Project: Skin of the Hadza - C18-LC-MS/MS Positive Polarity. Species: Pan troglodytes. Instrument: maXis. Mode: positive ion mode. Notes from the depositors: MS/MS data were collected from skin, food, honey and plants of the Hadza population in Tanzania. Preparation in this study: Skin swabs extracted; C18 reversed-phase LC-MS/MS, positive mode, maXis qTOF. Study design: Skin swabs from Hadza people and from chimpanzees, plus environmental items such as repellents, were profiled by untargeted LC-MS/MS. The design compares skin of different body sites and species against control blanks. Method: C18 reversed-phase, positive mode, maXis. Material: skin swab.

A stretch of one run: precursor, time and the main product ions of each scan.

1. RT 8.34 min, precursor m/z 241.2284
85.1024 30
90.9770 24
95.0836 22
127.1514 13
135.0429 23
137.1001 30
160.0875 20
182.0550 22
196.1103 4
197.1111 19
198.2180 17
201.9782 20
223.1196 28
225.1705 29
236.1273 16
241.2280 100

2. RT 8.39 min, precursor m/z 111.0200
98.0061 91
100.0110 100
100.9568 37
106.0067 8
109.0186 83
111.0185 100

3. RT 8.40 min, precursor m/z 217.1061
135.1192 33
153.1042 46
157.0432 27
169.9552 27
175.1023 37
176.9514 30
199.0054 29
199.1288 29
200.1063 49
217.1044 100

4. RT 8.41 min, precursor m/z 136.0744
76.0485 11
85.0419 20
93.0684 11
117.9593 5
136.0727 100

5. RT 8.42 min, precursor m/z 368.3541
80.9536 54
97.1046 62
107.0883 86
135.1192 53
167.1058 54
172.0977 53
195.2092 53
259.1962 49
267.2667 56
280.2030 55
311.1136 49
320.2680 51
321.3380 53
323.3047 60
329.2687 51
330.2482 53
331.7856 58
351.3462 54
354.2365 51
366.2473 56
366.3576 53
368.3592 100

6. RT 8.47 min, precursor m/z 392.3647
107.9645 33
127.0886 38
127.1514 38
158.9600 42
167.0390 35
170.9936 45
198.0249 46
199.1681 27
210.9739 30
255.0359 39
280.9223 29
308.0772 29
308.3354 26
330.2446 41
349.1546 40
349.3534 39
350.3742 29
359.1065 32
367.1991 31
376.3576 33
390.2487 28
392.3647 100

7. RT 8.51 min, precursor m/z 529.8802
119.0827 89
122.9614 69
164.1021 100
188.1082 74
259.0970 57
284.1171 63
341.3452 51
352.3829 59
373.2356 56
395.7232 67
412.2864 65
415.3724 53
428.1767 62
446.3225 54
452.7805 60
460.8115 49
469.3868 63
470.3781 58
486.3930 57
521.3646 83
521.8755 72
527.3982 63

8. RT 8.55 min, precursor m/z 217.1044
80.9468 10
81.0810 5
89.0503 1
98.0553 17
158.0964 20
178.0613 13
217.1056 100

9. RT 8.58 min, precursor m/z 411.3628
109.1016 45
149.1399 43
158.1289 39
179.1374 44
190.0246 41
196.1764 62
225.2182 51
240.8618 34
249.2241 34
265.2552 35
280.2713 35
296.1623 52
338.3441 70
348.3280 46
349.3478 41
350.3556 49
368.3506 36
368.3964 39
373.3316 37
376.3264 76
398.7267 43
411.3625 100

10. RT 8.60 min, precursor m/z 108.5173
98.0100 100
105.1691 12

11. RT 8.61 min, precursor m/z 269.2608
97.1028 41
124.0919 35
142.0585 25
184.8935 16
185.1044 22
186.1120 12
210.0191 25
214.1013 24
226.2697 5
228.1217 20
239.1493 7
269.2606 100

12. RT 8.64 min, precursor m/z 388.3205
82.9446 8
113.1317 9
148.9773 8
149.0251 19
149.0428 10
167.0343 9
185.0043 7
202.9060 8
214.1537 7
252.8688 7
254.1001 7
267.2049 7
320.8677 7
331.1340 6
342.3119 9
346.3221 10
371.2192 6
371.2448 7
373.2471 7
383.8146 6
386.3077 8
388.3221 100

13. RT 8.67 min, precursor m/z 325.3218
101.0687 19
115.0877 12
121.0958 17
158.9600 14
177.1181 10
181.1655 16
182.1543 12
259.1706 15
261.8984 12
267.1822 8
275.1507 14
281.2623 9
281.3123 13
282.3136 15
284.2142 14
284.8179 9
285.2845 15
286.2860 8
309.0166 15
309.3102 10
315.9259 11
325.3218 100

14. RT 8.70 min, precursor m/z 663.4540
139.0485 14
251.0454 33
292.1102 14
327.0769 36
350.2402 13
363.1718 17
383.1367 44
384.1419 27
393.2000 13
439.2074 38
442.8724 18
495.2661 100
496.2738 44
517.4846 14
551.3250 59
552.3379 31
553.3366 20
607.3902 29
607.5226 18
608.3903 27
661.4442 34
663.4490 61

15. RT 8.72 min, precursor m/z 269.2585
91.0559 41
124.0520 23
134.0190 38
135.0083 27
135.1169 32
148.0904 35
157.0881 34
186.1066 38
188.1218 32
197.1669 17
210.1257 57
223.1166 24
226.2517 43
230.0958 63
249.1456 32
249.9748 4
251.1958 31
269.2612 100

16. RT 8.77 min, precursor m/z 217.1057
80.9432 14
101.1027 2
133.0724 16
159.0904 20
160.0875 16
175.0793 15
175.0962 12
175.1260 19
183.1001 3
187.1061 9
199.1709 15
203.1723 11
215.0945 10
217.1057 100

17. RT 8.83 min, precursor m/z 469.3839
107.9727 29
112.9182 24
133.0908 30
161.1307 22
162.0582 20
162.8641 20
170.0771 26
175.9848 26
181.0906 32
184.8854 24
205.0071 22
242.8623 33
284.8212 20
343.2248 25
375.2664 29
386.7532 23
429.3129 24
429.3870 26
463.8262 28
467.2442 22
467.4882 23
469.3843 100

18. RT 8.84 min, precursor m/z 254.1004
87.0419 51
161.1130 56
172.0979 100
184.8881 58
193.1950 59
194.0803 46
222.1169 37
222.2206 71
224.0798 52
228.9001 75
230.9863 62
235.0989 53
237.1274 32
239.1519 57
254.1024 100

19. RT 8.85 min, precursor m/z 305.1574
80.9440 13
171.0196 17
176.0718 10
185.1044 7
186.8913 18
195.9377 7
207.1305 11
220.0594 12
220.8151 6
229.0445 10
234.9068 10
236.8856 13
246.1171 12
249.1425 7
249.1645 4
259.1418 8
264.1167 8
265.2488 10
276.2004 7
280.9057 9
303.2076 9
305.1589 100

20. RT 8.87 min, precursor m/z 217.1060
80.9468 45
82.9464 13
90.9764 24
135.9247 17
150.1005 16
159.9618 13
161.0701 15
166.0101 14
175.1207 19
176.1219 18
185.0179 20
217.1060 100

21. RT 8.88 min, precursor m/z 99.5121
91.2324 4
91.5042 60
97.0093 71
97.5068 51
99.5121 100

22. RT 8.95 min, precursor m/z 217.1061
80.9468 15
90.9743 17
148.0348 18
153.9418 5
164.1148 12
181.1494 11
186.1283 14
198.1788 15
201.1116 11
217.1049 100

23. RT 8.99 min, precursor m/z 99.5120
79.0529 100

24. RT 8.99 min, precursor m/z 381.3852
97.1028 32
107.9665 26
135.1192 33
179.9286 39
186.1229 25
211.1790 24
212.1798 30
224.0739 24
236.0784 28
240.2327 24
252.2716 34
277.0867 24
315.8870 25
320.3266 22
321.3130 35
322.2010 33
336.3715 33
338.3412 79
340.3505 30
364.3359 28
379.3697 24
381.3831 100

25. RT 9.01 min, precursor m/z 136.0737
109.0746 38
125.0127 16
136.0744 100

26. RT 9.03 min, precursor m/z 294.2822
90.9762 22
158.9647 67
167.0312 43
171.1340 39
185.8219 6
192.8966 64
196.2077 46
207.1048 33
224.0769 60
226.9526 100
227.9535 41
234.2369 43
235.1202 39
240.0848 41
247.2381 77
265.2552 47
292.2679 31
294.2844 60

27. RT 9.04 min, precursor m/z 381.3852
97.0988 29
113.0957 27
155.1801 28
183.0490 27
184.8908 35
205.2065 42
206.8960 23
230.1169 26
240.1649 31
253.2262 24
263.1192 24
307.0904 25
319.1676 32
337.3458 26
338.3372 47
338.3761 34
339.1750 25
345.2721 32
348.2895 34
370.7163 28
379.3720 36
381.3844 100

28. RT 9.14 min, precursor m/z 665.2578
172.1186 38
183.0597 36
194.1107 40
208.1332 44
224.0691 43
225.8840 37
254.9629 44
303.1739 46
321.2132 36
329.0029 36
347.1402 46
350.8209 39
371.1835 38
413.7167 42
439.2065 44
472.9471 39
477.1808 39
485.3894 41
601.3541 39
606.5919 41
663.6417 37
665.2555 100

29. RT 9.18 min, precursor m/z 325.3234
90.9769 26
97.1047 15
111.1295 11
126.0575 10
158.9657 15
177.1684 13
184.8962 13
186.1066 16
198.9549 11
199.2017 13
221.2141 14
227.2144 15
230.1441 17
238.2523 15
244.0815 10
264.2298 10
282.3203 11
283.1628 14
285.2878 13
303.8726 14
323.3054 14
325.3236 100

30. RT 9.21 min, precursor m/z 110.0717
101.9541 16
110.0717 100
